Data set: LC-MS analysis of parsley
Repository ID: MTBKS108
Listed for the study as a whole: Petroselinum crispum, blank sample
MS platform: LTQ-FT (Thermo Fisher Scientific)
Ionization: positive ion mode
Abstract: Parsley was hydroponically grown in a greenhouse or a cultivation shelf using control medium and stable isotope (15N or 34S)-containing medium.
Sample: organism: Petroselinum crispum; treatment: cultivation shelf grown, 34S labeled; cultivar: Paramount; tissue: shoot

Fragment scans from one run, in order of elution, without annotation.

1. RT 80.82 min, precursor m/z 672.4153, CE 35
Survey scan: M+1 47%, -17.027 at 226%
313.231 ... 141;
381.669 ... 195;
441.308 ... 143;
490.137 ... 255;
500.590 ... 204;
508.374 ... 274;
533.352 ... 233;
556.537 ... 233;
562.018 ... 257;
569.550 ... 212;
587.489 ... 157;
609.447 ... 212;
612.192 ... 380;
613.641 ... 280;
618.433 ... 196;
623.277 ... 184;
626.398 ... 200;
629.168 ... 285;
640.512 ... 202;
653.863 ... 999;
654.781 ... 565;
655.526 ... 356

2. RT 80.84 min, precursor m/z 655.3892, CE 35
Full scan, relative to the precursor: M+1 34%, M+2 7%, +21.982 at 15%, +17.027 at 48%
216.060 ... 54;
272.200 ... 63;
277.018 ... 65;
307.049 ... 67;
341.220 ... 93;
365.717 ... 78;
369.286 ... 89;
378.239 ... 62;
426.374 ... 53;
434.488 ... 64;
435.412 ... 63;
453.404 ... 87;
503.306 ... 75;
524.532 ... 59;
568.692 ... 79;
595.541 ... 82;
605.332 ... 83;
609.371 ... 66;
619.477 ... 62;
623.462 ... 96;
636.452 ... 479;
637.323 ... 999

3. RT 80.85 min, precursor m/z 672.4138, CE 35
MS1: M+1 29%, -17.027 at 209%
249.239 ... 147;
330.953 ... 237;
388.833 ... 193;
428.455 ... 144;
465.390 ... 192;
474.982 ... 184;
492.841 ... 115;
507.016 ... 219;
538.363 ... 122;
610.353 ... 125;
617.279 ... 108;
621.149 ... 259;
623.515 ... 191;
624.681 ... 254;
626.098 ... 180;
628.674 ... 211;
629.461 ... 335;
630.340 ... 136;
635.920 ... 214;
654.404 ... 999;
655.519 ... 319;
663.411 ... 173

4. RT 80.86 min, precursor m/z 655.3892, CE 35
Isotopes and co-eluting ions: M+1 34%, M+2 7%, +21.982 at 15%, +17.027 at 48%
208.211 ... 123;
379.204 ... 78;
406.467 ... 75;
458.547 ... 86;
463.198 ... 81;
485.191 ... 103;
488.181 ... 106;
515.511 ... 219;
541.181 ... 75;
551.619 ... 74;
563.607 ... 74;
587.806 ... 122;
590.300 ... 146;
592.313 ... 74;
599.905 ... 144;
610.315 ... 250;
620.819 ... 319;
624.518 ... 310;
628.384 ... 103;
629.312 ... 100;
637.630 ... 999;
638.580 ... 730

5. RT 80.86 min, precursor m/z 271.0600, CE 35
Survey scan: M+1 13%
119.001 ... 101;
121.023 ... 111;
145.077 ... 85;
147.079 ... 41;
152.958 ... 999;
163.081 ... 117;
185.064 ... 55;
187.182 ... 63;
189.149 ... 45;
201.011 ... 65;
203.177 ... 62;
211.186 ... 102;
212.978 ... 42;
215.081 ... 79;
225.129 ... 144;
228.986 ... 337;
230.034 ... 51;
242.051 ... 41;
243.210 ... 219;
250.017 ... 49;
252.049 ... 52;
253.180 ... 558

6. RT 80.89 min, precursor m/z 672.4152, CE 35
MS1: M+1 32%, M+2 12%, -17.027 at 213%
293.120 ... 255;
331.170 ... 441;
341.089 ... 235;
419.137 ... 227;
429.157 ... 281;
482.410 ... 412;
510.171 ... 213;
532.338 ... 186;
541.523 ... 228;
548.147 ... 281;
566.471 ... 254;
570.104 ... 323;
575.272 ... 511;
584.371 ... 202;
591.792 ... 207;
613.946 ... 383;
622.355 ... 252;
626.657 ... 209;
651.548 ... 302;
653.741 ... 854;
654.657 ... 999;
655.385 ... 948

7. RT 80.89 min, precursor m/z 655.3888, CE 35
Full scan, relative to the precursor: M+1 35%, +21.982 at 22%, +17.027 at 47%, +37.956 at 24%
351.290 ... 127;
385.284 ... 155;
490.734 ... 194;
494.284 ... 121;
511.456 ... 115;
515.570 ... 200;
532.401 ... 154;
553.143 ... 143;
558.446 ... 154;
569.527 ... 237;
570.924 ... 165;
584.295 ... 201;
609.975 ... 155;
611.580 ... 200;
612.303 ... 150;
613.736 ... 143;
619.508 ... 115;
621.069 ... 181;
623.813 ... 284;
637.503 ... 954;
638.584 ... 999;
639.507 ... 197

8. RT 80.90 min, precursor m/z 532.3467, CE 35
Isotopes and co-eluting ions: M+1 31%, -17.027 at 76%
274.708 ... 147;
327.125 ... 108;
335.376 ... 104;
351.253 ... 151;
353.307 ... 762;
380.284 ... 103;
387.233 ... 77;
404.482 ... 118;
405.277 ... 98;
423.159 ... 237;
432.392 ... 98;
458.429 ... 84;
470.697 ... 98;
487.399 ... 123;
492.013 ... 78;
496.256 ... 373;
497.421 ... 999;
509.093 ... 235;
509.924 ... 134;
513.689 ... 120;
514.327 ... 615;
515.084 ... 547

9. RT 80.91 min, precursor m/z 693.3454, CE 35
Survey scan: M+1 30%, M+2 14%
293.276 ... 390;
315.130 ... 211;
321.033 ... 245;
360.016 ... 218;
373.286 ... 224;
381.199 ... 183;
439.263 ... 184;
445.397 ... 182;
455.163 ... 296;
474.677 ... 238;
491.411 ... 603;
521.332 ... 241;
531.374 ... 209;
583.479 ... 427;
595.753 ... 220;
619.669 ... 188;
631.343 ... 260;
634.428 ... 377;
649.375 ... 232;
665.778 ... 328;
674.357 ... 181;
675.451 ... 999

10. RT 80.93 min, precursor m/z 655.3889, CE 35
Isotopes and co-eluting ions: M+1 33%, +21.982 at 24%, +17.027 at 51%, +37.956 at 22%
291.235 ... 85;
347.238 ... 150;
371.376 ... 108;
388.418 ... 88;
456.426 ... 86;
477.664 ... 96;
482.794 ... 107;
532.845 ... 96;
593.451 ... 166;
595.421 ... 228;
597.460 ... 106;
607.321 ... 98;
609.392 ... 209;
610.541 ... 168;
611.682 ... 149;
623.355 ... 231;
624.424 ... 110;
625.611 ... 116;
629.631 ... 89;
637.576 ... 999;
638.305 ... 921;
639.062 ... 377

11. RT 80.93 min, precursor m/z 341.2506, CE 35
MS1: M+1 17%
109.049 ... 25;
121.074 ... 34;
135.087 ... 41;
146.941 ... 23;
149.039 ... 29;
161.097 ... 25;
247.243 ... 58;
305.282 ... 24;
323.250 ... 999

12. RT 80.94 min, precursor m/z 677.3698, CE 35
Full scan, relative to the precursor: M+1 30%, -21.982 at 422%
515.426 ... 999;
516.410 ... 71

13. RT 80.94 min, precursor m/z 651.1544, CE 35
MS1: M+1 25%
271.139 ... 999;
403.213 ... 24;
433.160 ... 56;
475.041 ... 22;
519.208 ... 583;
565.108 ... 73;
632.577 ... 37;
633.553 ... 25

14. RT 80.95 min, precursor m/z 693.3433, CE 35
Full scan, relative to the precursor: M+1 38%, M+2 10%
260.834 ... 348;
335.033 ... 230;
409.497 ... 181;
443.125 ... 192;
491.186 ... 506;
531.385 ... 426;
545.470 ... 186;
548.886 ... 189;
550.333 ... 184;
551.677 ... 221;
576.718 ... 195;
595.613 ... 533;
603.550 ... 223;
606.970 ... 177;
620.552 ... 183;
630.953 ... 175;
649.363 ... 230;
657.370 ... 324;
658.486 ... 224;
674.730 ... 233;
675.570 ... 999;
684.681 ... 381

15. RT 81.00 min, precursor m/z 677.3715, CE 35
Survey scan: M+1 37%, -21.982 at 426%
515.429 ... 999;
516.521 ... 113

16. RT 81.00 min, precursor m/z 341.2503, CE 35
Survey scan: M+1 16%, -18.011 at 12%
121.121 ... 38;
135.104 ... 39;
147.020 ... 21;
149.056 ... 24;
217.098 ... 21;
245.162 ... 22;
247.257 ... 45;
305.296 ... 23;
323.247 ... 999

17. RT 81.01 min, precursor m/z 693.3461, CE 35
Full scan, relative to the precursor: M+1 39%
293.055 ... 633;
321.089 ... 472;
351.426 ... 488;
437.079 ... 327;
443.283 ... 329;
455.147 ... 832;
474.461 ... 290;
475.409 ... 418;
491.357 ... 904;
517.306 ... 571;
537.450 ... 454;
563.163 ... 425;
588.218 ... 504;
595.914 ... 353;
601.574 ... 355;
604.645 ... 343;
617.383 ... 377;
647.161 ... 431;
669.825 ... 441;
673.890 ... 571;
675.169 ... 999;
675.770 ... 714

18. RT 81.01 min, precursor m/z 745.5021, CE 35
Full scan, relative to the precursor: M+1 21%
263.242 ... 51;
286.932 ... 77;
346.412 ... 63;
373.213 ... 51;
414.113 ... 45;
433.305 ... 40;
463.156 ... 65;
467.258 ... 44;
529.281 ... 74;
533.468 ... 103;
547.453 ... 68;
564.397 ... 59;
575.694 ... 90;
610.426 ... 65;
661.697 ... 56;
684.825 ... 45;
709.266 ... 999;
718.671 ... 58;
726.359 ... 46;
727.496 ... 204;
728.540 ... 114;
736.289 ... 65

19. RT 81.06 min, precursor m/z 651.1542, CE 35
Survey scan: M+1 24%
271.053 ... 999;
403.215 ... 23;
433.057 ... 72;
475.227 ... 34;
501.222 ... 22;
519.152 ... 645;
565.130 ... 43;
633.081 ... 33

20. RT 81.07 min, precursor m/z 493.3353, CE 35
237.134 ... 109;
305.277 ... 85;
318.665 ... 270;
320.982 ... 105;
328.177 ... 105;
337.371 ... 113;
347.337 ... 190;
351.413 ... 98;
361.315 ... 90;
383.073 ... 129;
398.334 ... 254;
435.174 ... 132;
442.084 ... 102;
447.347 ... 258;
448.135 ... 81;
450.077 ... 168;
451.356 ... 83;
457.326 ... 230;
462.731 ... 85;
474.756 ... 470;
475.432 ... 999;
484.576 ... 409

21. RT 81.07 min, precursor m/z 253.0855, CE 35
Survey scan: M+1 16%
129.054 ... 72;
132.875 ... 29;
135.131 ... 42;
147.160 ... 29;
150.979 ... 999;
152.045 ... 31;
155.030 ... 26;
164.937 ... 31;
167.129 ... 43;
169.022 ... 46;
175.051 ... 40;
178.909 ... 49;
195.040 ... 64;
197.025 ... 136;
207.242 ... 44;
209.045 ... 31;
211.164 ... 64;
217.166 ... 139;
225.191 ... 233;
234.200 ... 58;
235.133 ... 290;
238.013 ... 226

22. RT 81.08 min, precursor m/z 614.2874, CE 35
257.122 ... 228;
301.168 ... 215;
350.239 ... 164;
395.774 ... 199;
497.455 ... 247;
503.507 ... 240;
528.870 ... 333;
532.292 ... 296;
537.419 ... 326;
539.705 ... 167;
544.503 ... 186;
553.619 ... 223;
555.403 ... 166;
569.366 ... 291;
574.960 ... 241;
578.578 ... 217;
581.394 ... 175;
595.485 ... 999;
596.416 ... 917;
597.443 ... 309;
604.339 ... 166;
605.378 ... 279

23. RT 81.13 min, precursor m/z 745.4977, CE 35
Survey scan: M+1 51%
337.155 ... 170;
467.251 ... 112;
521.477 ... 170;
527.503 ... 119;
531.335 ... 141;
565.442 ... 149;
573.739 ... 219;
583.228 ... 145;
587.472 ... 106;
641.341 ... 117;
647.659 ... 108;
665.676 ... 135;
672.838 ... 102;
678.753 ... 164;
685.593 ... 278;
686.416 ... 117;
688.340 ... 125;
703.920 ... 158;
708.507 ... 120;
709.270 ... 999;
727.398 ... 372;
728.186 ... 205

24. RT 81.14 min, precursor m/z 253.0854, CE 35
95.001 ... 62;
122.955 ... 52;
129.076 ... 129;
133.115 ... 76;
150.995 ... 999;
152.040 ... 48;
155.050 ... 50;
174.881 ... 84;
179.141 ... 50;
185.101 ... 70;
193.105 ... 51;
195.040 ... 47;
196.245 ... 46;
197.091 ... 136;
207.207 ... 60;
211.171 ... 106;
212.074 ... 65;
216.958 ... 77;
225.192 ... 264;
234.182 ... 52;
235.223 ... 472;
238.044 ... 338

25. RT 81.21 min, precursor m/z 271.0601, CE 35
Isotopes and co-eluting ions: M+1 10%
119.104 ... 60;
142.933 ... 39;
145.068 ... 178;
145.993 ... 36;
150.956 ... 45;
152.925 ... 999;
153.930 ... 68;
163.045 ... 90;
173.170 ... 44;
197.093 ... 60;
201.209 ... 46;
203.074 ... 179;
211.171 ... 185;
212.126 ... 42;
215.082 ... 150;
225.213 ... 198;
229.124 ... 237;
230.040 ... 65;
235.111 ... 39;
243.102 ... 156;
253.184 ... 391;
262.299 ... 36

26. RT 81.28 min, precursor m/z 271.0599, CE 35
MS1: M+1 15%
121.079 ... 46;
135.154 ... 39;
144.890 ... 188;
152.955 ... 999;
154.060 ... 61;
162.964 ... 69;
173.148 ... 35;
199.025 ... 35;
202.082 ... 36;
203.065 ... 128;
211.088 ... 127;
213.106 ... 105;
215.104 ... 81;
225.079 ... 171;
227.108 ... 86;
229.013 ... 242;
230.061 ... 79;
241.127 ... 63;
241.737 ... 79;
243.110 ... 82;
253.296 ... 383;
255.942 ... 49

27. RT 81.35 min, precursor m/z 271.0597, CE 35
119.030 ... 119;
120.999 ... 63;
145.022 ... 96;
153.030 ... 999;
153.958 ... 51;
163.009 ... 37;
169.091 ... 43;
173.004 ... 46;
196.921 ... 45;
201.024 ... 40;
202.961 ... 133;
211.160 ... 51;
213.152 ... 52;
215.153 ... 107;
224.999 ... 227;
226.212 ... 45;
229.109 ... 307;
230.102 ... 86;
239.176 ... 45;
242.967 ... 160;
244.174 ... 35;
252.940 ... 534

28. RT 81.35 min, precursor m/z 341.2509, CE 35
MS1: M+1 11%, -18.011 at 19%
121.071 ... 38;
135.033 ... 43;
147.001 ... 23;
149.136 ... 21;
175.059 ... 21;
217.135 ... 21;
305.345 ... 22;
323.260 ... 999

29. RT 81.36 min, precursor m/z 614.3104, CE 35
328.275 ... 353;
409.786 ... 266;
442.191 ... 201;
466.177 ... 248;
470.103 ... 172;
471.067 ... 209;
473.397 ... 328;
526.119 ... 334;
550.406 ... 170;
553.441 ... 493;
569.595 ... 285;
577.688 ... 327;
581.847 ... 171;
583.031 ... 252;
586.067 ... 291;
586.883 ... 242;
590.578 ... 165;
595.407 ... 974;
596.478 ... 999;
597.474 ... 350;
599.563 ... 189;
604.444 ... 353

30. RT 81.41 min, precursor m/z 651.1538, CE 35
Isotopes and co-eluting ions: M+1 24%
271.061 ... 999;
433.132 ... 56;
475.214 ... 33;
519.270 ... 626;
565.337 ... 48;
632.568 ... 32;
633.441 ... 23

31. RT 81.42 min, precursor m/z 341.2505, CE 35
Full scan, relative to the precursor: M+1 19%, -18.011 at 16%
108.916 ... 23;
121.053 ... 31;
135.093 ... 33;
149.157 ... 21;
217.094 ... 21;
247.304 ... 44;
299.281 ... 26;
305.339 ... 33;
323.226 ... 999

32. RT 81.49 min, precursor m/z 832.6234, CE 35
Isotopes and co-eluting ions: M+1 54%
419.423 ... 114;
496.405 ... 999

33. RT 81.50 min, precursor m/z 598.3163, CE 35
184.942 ... 57;
202.980 ... 25;
244.096 ... 68;
262.035 ... 999;
579.358 ... 27;
580.316 ... 24

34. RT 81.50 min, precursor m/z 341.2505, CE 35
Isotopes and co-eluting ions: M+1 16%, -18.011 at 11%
121.119 ... 34;
135.152 ... 31;
146.985 ... 23;
245.142 ... 26;
247.297 ... 43;
305.328 ... 24;
323.225 ... 999

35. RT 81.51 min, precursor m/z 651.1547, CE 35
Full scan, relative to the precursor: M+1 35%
271.088 ... 999;
433.110 ... 67;
475.202 ... 26;
519.160 ... 544;
565.113 ... 49;
632.364 ... 20;
633.300 ... 42

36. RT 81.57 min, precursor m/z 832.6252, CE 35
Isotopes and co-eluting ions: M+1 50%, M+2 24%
419.418 ... 98;
496.453 ... 999

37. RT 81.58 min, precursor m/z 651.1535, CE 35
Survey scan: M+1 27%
271.072 ... 999;
403.227 ... 25;
433.083 ... 41;
475.243 ... 42;
519.153 ... 629;
565.125 ... 54;
632.511 ... 32

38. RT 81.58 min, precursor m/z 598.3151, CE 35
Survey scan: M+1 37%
185.017 ... 64;
203.015 ... 22;
244.052 ... 66;
262.038 ... 999;
579.456 ... 28;
580.374 ... 27

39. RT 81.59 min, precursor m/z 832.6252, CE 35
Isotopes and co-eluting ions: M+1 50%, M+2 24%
419.352 ... 92;
420.459 ... 30;
496.442 ... 999;
497.514 ... 270

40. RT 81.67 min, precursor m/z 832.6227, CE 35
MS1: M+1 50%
419.327 ... 94;
496.444 ... 999

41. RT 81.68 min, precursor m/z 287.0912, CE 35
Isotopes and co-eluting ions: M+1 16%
201.024 ... 38;
202.118 ... 68;
202.991 ... 999;
214.997 ... 22

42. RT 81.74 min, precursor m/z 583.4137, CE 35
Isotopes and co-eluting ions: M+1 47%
203.042 ... 22;
207.227 ... 26;
209.238 ... 32;
221.184 ... 124;
275.312 ... 22;
359.376 ... 23;
364.409 ... 29;
375.273 ... 26;
377.365 ... 46;
385.363 ... 43;
399.353 ... 45;
425.362 ... 106;
477.469 ... 46;
491.410 ... 999;
509.358 ... 21;
547.495 ... 24;
565.436 ... 146

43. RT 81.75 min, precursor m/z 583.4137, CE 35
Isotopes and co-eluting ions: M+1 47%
175.226 ... 35;
203.126 ... 28;
207.159 ... 36;
209.130 ... 42;
221.150 ... 170;
235.156 ... 43;
247.104 ... 46;
357.266 ... 34;
364.368 ... 38;
375.412 ... 46;
377.361 ... 87;
385.372 ... 50;
399.353 ... 47;
425.310 ... 110;
426.397 ... 32;
430.351 ... 35;
477.488 ... 40;
491.413 ... 999;
492.441 ... 329;
547.550 ... 30;
565.486 ... 250;
566.479 ... 110

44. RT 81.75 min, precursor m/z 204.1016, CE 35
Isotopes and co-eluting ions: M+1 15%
107.041 ... 26;
135.080 ... 23;
146.869 ... 31;
148.031 ... 29;
163.147 ... 39;
174.063 ... 45;
176.084 ... 34;
188.079 ... 66;
189.040 ... 999

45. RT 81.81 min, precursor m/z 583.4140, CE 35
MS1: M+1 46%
195.103 ... 24;
207.114 ... 26;
209.155 ... 28;
221.174 ... 115;
235.183 ... 25;
247.210 ... 33;
249.296 ... 27;
291.220 ... 22;
359.323 ... 20;
364.382 ... 29;
375.404 ... 25;
377.309 ... 55;
385.229 ... 31;
399.339 ... 61;
425.406 ... 117;
477.417 ... 56;
491.524 ... 999;
509.551 ... 28;
565.470 ... 135

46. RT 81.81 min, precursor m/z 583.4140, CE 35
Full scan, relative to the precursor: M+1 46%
207.201 ... 49;
209.147 ... 40;
221.205 ... 164;
235.192 ... 41;
261.232 ... 33;
357.298 ... 33;
359.087 ... 33;
364.144 ... 56;
375.343 ... 30;
377.312 ... 95;
385.409 ... 79;
399.363 ... 60;
400.411 ... 36;
425.347 ... 177;
426.419 ... 49;
430.418 ... 31;
477.360 ... 103;
491.444 ... 999;
492.464 ... 465;
547.539 ... 39;
565.520 ... 237;
566.520 ... 100

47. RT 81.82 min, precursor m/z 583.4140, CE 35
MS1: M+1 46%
209.162 ... 40;
220.995 ... 199;
222.192 ... 98;
276.288 ... 45;
358.343 ... 48;
364.133 ... 40;
365.232 ... 42;
376.385 ... 43;
378.355 ... 60;
391.390 ... 42;
400.363 ... 58;
425.709 ... 61;
426.455 ... 109;
431.290 ... 50;
477.668 ... 39;
478.415 ... 68;
492.466 ... 999;
493.475 ... 463;
510.398 ... 39;
548.433 ... 41;
566.491 ... 365;
567.550 ... 155

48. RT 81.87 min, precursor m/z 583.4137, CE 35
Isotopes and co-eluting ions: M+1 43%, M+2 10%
175.099 ... 21;
207.241 ... 34;
209.097 ... 32;
221.176 ... 146;
247.283 ... 27;
261.175 ... 27;
291.366 ... 22;
299.170 ... 21;
357.160 ... 27;
364.164 ... 34;
375.267 ... 36;
377.267 ... 41;
385.369 ... 45;
399.460 ... 50;
425.403 ... 92;
477.478 ... 34;
491.493 ... 999;
547.492 ... 30;
565.595 ... 154

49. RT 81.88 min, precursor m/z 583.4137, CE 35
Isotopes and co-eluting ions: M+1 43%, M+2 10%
183.088 ... 27;
207.097 ... 32;
209.236 ... 37;
221.089 ... 166;
247.226 ... 39;
249.240 ... 27;
261.194 ... 35;
329.375 ... 29;
373.312 ... 27;
375.335 ... 38;
377.326 ... 66;
390.389 ... 28;
399.394 ... 48;
425.506 ... 129;
426.412 ... 42;
477.398 ... 64;
491.449 ... 999;
492.455 ... 463;
509.552 ... 55;
547.592 ... 48;
565.552 ... 219;
566.588 ... 97

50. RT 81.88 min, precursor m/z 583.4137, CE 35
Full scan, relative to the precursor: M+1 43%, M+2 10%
192.913 ... 50;
221.166 ... 122;
222.166 ... 83;
223.150 ... 47;
235.235 ... 41;
236.288 ... 40;
365.419 ... 53;
378.361 ... 52;
386.422 ... 67;
400.438 ... 51;
426.360 ... 121;
427.486 ... 59;
431.454 ... 45;
444.293 ... 38;
478.295 ... 70;
479.483 ... 56;
491.505 ... 161;
492.467 ... 999;
493.489 ... 610;
510.266 ... 40;
566.466 ... 312;
567.456 ... 197

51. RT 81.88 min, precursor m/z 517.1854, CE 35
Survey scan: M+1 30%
160.999 ... 72;
199.136 ... 43;
291.114 ... 426;
323.123 ... 999;
329.258 ... 50;
380.243 ... 25;
393.109 ... 20;
442.998 ... 23;
484.131 ... 26;
498.475 ... 182;
499.429 ... 142

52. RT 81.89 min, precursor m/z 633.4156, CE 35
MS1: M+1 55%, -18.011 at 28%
221.153 ... 215;
234.172 ... 32;
247.024 ... 43;
329.121 ... 35;
402.368 ... 46;
407.343 ... 48;
442.251 ... 96;
455.520 ... 48;
494.377 ... 45;
508.538 ... 67;
534.391 ... 46;
541.415 ... 66;
556.393 ... 57;
573.465 ... 67;
587.085 ... 35;
597.300 ... 42;
598.650 ... 49;
599.870 ... 244;
600.496 ... 999;
614.617 ... 67;
615.505 ... 131;
616.382 ... 163

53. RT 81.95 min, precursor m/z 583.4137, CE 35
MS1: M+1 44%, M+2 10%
221.124 ... 114;
222.189 ... 84;
234.167 ... 39;
235.176 ... 43;
287.281 ... 37;
376.381 ... 57;
377.308 ... 43;
386.343 ... 44;
400.361 ... 75;
425.386 ... 44;
426.392 ... 114;
427.408 ... 46;
431.442 ... 39;
478.467 ... 53;
491.415 ... 188;
492.461 ... 999;
493.450 ... 395;
510.342 ... 69;
528.608 ... 36;
548.676 ... 56;
566.461 ... 378;
567.453 ... 102

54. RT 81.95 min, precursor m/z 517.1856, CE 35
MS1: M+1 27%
161.024 ... 76;
199.207 ... 21;
291.207 ... 386;
323.160 ... 999;
329.172 ... 31;
393.052 ... 22;
498.503 ... 64;
499.479 ... 109;
508.311 ... 21

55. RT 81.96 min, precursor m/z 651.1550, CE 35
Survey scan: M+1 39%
271.084 ... 999;
403.158 ... 28;
433.120 ... 70;
475.182 ... 37;
519.218 ... 583;
565.209 ... 48;
632.576 ... 27;
633.426 ... 28

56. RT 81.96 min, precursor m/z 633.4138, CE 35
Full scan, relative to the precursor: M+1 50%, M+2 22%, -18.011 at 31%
207.123 ... 33;
221.083 ... 136;
234.108 ... 34;
247.301 ... 42;
375.459 ... 31;
402.286 ... 37;
407.380 ... 36;
442.321 ... 72;
455.377 ... 30;
494.347 ... 36;
508.451 ... 97;
534.469 ... 57;
541.243 ... 41;
556.482 ... 51;
573.419 ... 63;
582.527 ... 40;
598.604 ... 50;
599.822 ... 199;
600.470 ... 999;
614.676 ... 70;
615.505 ... 137;
616.415 ... 131

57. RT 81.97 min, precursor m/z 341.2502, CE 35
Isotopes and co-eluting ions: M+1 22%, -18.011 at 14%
121.083 ... 34;
135.147 ... 37;
146.962 ... 22;
149.081 ... 24;
217.154 ... 23;
231.164 ... 34;
305.260 ... 25;
323.244 ... 999

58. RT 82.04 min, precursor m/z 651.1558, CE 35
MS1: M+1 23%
271.059 ... 999;
403.197 ... 22;
433.168 ... 61;
475.164 ... 26;
519.152 ... 641;
565.108 ... 59;
632.422 ... 23

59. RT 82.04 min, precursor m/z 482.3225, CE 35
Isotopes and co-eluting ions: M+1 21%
184.125 ... 347;
464.402 ... 999

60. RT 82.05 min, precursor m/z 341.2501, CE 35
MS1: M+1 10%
109.002 ... 26;
121.074 ... 38;
135.066 ... 40;
147.055 ... 26;
149.152 ... 25;
161.097 ... 28;
217.095 ... 22;
231.259 ... 22;
247.296 ... 67;
305.262 ... 25;
323.247 ... 999
